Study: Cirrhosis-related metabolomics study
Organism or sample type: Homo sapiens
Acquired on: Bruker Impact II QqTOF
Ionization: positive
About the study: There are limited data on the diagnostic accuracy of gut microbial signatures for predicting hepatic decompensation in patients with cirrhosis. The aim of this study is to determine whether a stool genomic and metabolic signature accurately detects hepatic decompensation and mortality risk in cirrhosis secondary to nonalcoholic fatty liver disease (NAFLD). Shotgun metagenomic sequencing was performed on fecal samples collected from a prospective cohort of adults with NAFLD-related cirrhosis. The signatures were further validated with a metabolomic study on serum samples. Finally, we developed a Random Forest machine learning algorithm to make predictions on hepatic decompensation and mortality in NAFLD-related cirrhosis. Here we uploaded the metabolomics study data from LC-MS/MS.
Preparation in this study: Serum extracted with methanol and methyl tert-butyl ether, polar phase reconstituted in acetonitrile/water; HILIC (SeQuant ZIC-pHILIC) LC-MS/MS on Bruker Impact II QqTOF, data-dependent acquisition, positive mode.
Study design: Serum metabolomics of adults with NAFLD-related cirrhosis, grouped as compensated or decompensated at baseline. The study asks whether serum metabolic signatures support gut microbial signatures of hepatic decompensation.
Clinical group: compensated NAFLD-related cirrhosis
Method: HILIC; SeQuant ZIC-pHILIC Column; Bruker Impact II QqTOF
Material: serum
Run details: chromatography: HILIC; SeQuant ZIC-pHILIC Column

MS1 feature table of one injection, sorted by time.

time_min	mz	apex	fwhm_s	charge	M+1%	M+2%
17.55	893.030	2.3e3	36	-	-	-
17.55	979.706	2.2e3	27	1	27	-
17.55	975.033	2.0e3	36	1	31	-
17.55	556.018	1.9e3	42	-	-	-
17.55	980.036	1.9e3	30	-	-	-
17.55	952.704	1.6e3	33	-	-	-
17.55	870.700	1.5e3	30	3	96	-
17.55	205.012	1.5e3	39	-	-	-
17.55	975.360	1.4e3	27	-	-	-
17.55	811.025	1.3e3	36	-	-	-
17.55	600.024	1.2e3	33	-	-	-
17.55	920.697	1.1e3	36	3	92	-
17.55	283.021	1.1e3	42	-	-	-
17.55	269.129	1.1e3	33	-	-	-
17.55	980.373	1.0e3	30	-	-	-
17.55	893.692	9.2e2	39	-	-	-
17.55	975.700	8.6e2	27	-	-	-
17.55	611.035	7.3e2	18	-	-	-
17.55	833.682	6.8e2	24	-	-	-
17.55	420.999	6.3e2	54	-	-	-
17.55	790.004	5.6e2	27	-	-	-
17.55	244.960	5.5e2	42	-	-	-
17.60	952.370	2.3e3	30	-	-	-
17.60	1002.366	1.9e3	30	-	-	-
17.60	838.359	1.1e3	36	-	-	-
17.60	788.365	9.8e2	18	-	-	-
17.60	948.363	8.8e2	39	-	-	-
17.60	915.692	8.3e2	42	-	-	-
17.60	549.010	6.8e2	42	-	-	-
17.60	679.215	6.5e2	21	-	-	-
17.60	447.031	4.9e2	30	-	-	-
17.60	971.029	4.0e2	30	-	-	-
17.65	590.011	2.3e3	45	2	38	-
17.65	667.003	1.1e3	47	-	-	-
17.65	838.698	8.4e2	30	-	-	-
17.65	837.526	8.1e2	39	-	-	-
17.65	811.357	7.3e2	27	-	-	-
17.70	631.516	2.4e3	48	-	-	-
17.70	104.984	2.2e3	45	-	-	-
17.70	960.030	1.9e3	39	-	-	-
17.70	865.694	1.6e3	42	-	-	-
17.70	912.019	1.6e3	54	1	43	-
17.70	870.518	1.4e3	48	-	-	-
17.70	952.521	1.3e3	48	-	-	-
17.70	831.013	1.2e3	44	-	-	-
17.70	82.038	9.3e2	57	-	-	-
17.70	943.029	7.5e2	33	-	-	-
17.70	888.361	6.3e2	18	3	97	-
17.70	788.698	6.2e2	27	-	-	-
17.70	432.921	5.2e2	18	-	-	-
17.75	747.513	1.4e3	54	-	-	-
17.75	624.004	1.4e3	45	-	-	-
17.75	165.019	9.9e2	51	-	-	-
17.75	916.031	6.9e2	39	-	-	-
17.80	788.514	1.6e3	51	-	-	-
17.80	128.958	6.0e2	62	-	-	-
17.80	337.997	6.0e2	30	-	-	-
17.80	943.354	5.2e2	21	-	-	-
17.80	734.012	5.1e2	21	-	-	-
17.80	1003.358	4.3e2	21	-	-	-
17.85	706.512	1.2e3	54	-	-	-
17.85	863.007	9.6e2	12	-	-	-
17.85	665.509	8.3e2	45	-	-	-
17.85	897.001	8.0e2	32	-	-	-
17.85	344.992	6.3e2	71	-	-	-
17.90	810.013	2.0e3	14	-	-	-
17.90	814.997	1.5e3	29	-	-	-
17.94	769.013	2.4e3	14	-	-	-
17.94	721.007	2.4e3	15	-	-	-
17.94	646.005	2.4e3	12	-	-	-
17.94	687.011	1.8e3	17	-	-	-
17.94	851.014	1.5e3	12	-	-	-
17.94	892.023	1.3e3	12	-	-	-
17.94	728.513	1.2e3	12	-	-	-
17.94	933.017	1.1e3	12	-	-	-
17.94	885.519	9.3e2	12	-	-	-
17.94	810.517	9.0e2	12	-	-	-
17.94	557.003	5.1e2	17	-	-	-
17.99	941.009	2.5e3	17	-	-	-
17.99	810.994	1.4e3	12	-	-	-
17.99	803.992	9.8e2	15	-	-	-
17.99	818.004	8.5e2	15	-	-	-
17.99	262.989	4.6e2	26	-	-	-
18.04	860.971	1.7e3	23	-	-	-
18.04	728.995	1.6e3	15	-	-	-
18.04	818.986	1.1e3	15	-	-	-
18.04	646.991	9.6e2	12	-	-	-
18.09	926.990	1.5e3	17	-	-	-
18.09	830.971	9.7e2	17	-	-	-
18.09	729.968	9.4e2	12	-	-	-
18.09	834.953	6.3e2	12	-	-	-
18.09	867.975	5.9e2	12	-	-	-
18.09	180.984	4.0e2	26	-	-	-
18.14	808.948	2.1e3	18	-	-	-
18.14	352.966	1.8e3	33	-	-	-
18.14	547.965	1.7e3	29	-	-	-
18.14	106.955	1.6e3	38	-	-	-
18.14	630.967	1.4e3	15	-	-	-
18.14	890.950	1.1e3	15	-	-	-
18.14	748.966	1.1e3	17	-	-	-
